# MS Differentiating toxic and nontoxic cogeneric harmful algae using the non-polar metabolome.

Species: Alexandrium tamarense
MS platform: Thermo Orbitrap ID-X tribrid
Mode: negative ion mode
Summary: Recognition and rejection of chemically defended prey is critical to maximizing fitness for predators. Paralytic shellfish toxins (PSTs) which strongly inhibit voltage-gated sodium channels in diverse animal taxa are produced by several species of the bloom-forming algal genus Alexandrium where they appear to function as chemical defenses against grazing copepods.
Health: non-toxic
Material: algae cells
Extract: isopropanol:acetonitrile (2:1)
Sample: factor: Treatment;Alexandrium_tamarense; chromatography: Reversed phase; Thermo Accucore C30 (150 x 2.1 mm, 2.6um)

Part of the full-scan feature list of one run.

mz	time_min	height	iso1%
669.017	3.13	9.3e4	-
365.004	3.13	8.0e4	-
987.534	3.14	3.2e5	69
1663.093	3.14	1.8e5	95
739.455	3.14	1.6e5	49
1765.954	3.14	9.1e4	-
959.496	3.14	8.9e4	-
664.479	3.14	8.7e4	-
1609.997	3.15	1.2e5	82
158.975	3.16	3.7e5	-
696.542	3.16	2.0e5	45
1559.980	3.17	4.2e5	116
680.511	3.17	4.1e5	43
769.464	3.17	3.4e5	41
673.468	3.17	2.9e5	-
768.527	3.17	2.7e5	54
615.463	3.17	2.7e5	43
789.495	3.17	2.5e5	55
1055.595	3.17	2.2e5	59
741.472	3.17	2.1e5	-
1595.054	3.17	1.4e5	97
345.104	3.17	1.4e5	-
717.495	3.17	1.4e5	39
885.537	3.17	1.2e5	-
1586.052	3.17	1.1e5	-
387.026	3.17	1.1e5	-
986.522	3.17	1.0e5	-
985.519	3.17	9.6e4	-
401.005	3.17	9.6e4	-
1566.967	3.17	9.4e4	-
1615.028	3.17	9.2e4	-
276.992	3.17	8.9e4	-
881.471	3.17	8.4e4	-
728.459	3.17	8.3e4	-
830.514	3.17	8.0e4	-
431.016	3.17	7.9e4	-
254.987	3.17	7.9e4	-
831.455	3.18	4.2e5	40
1131.667	3.18	1.9e5	87
692.421	3.18	1.6e5	-
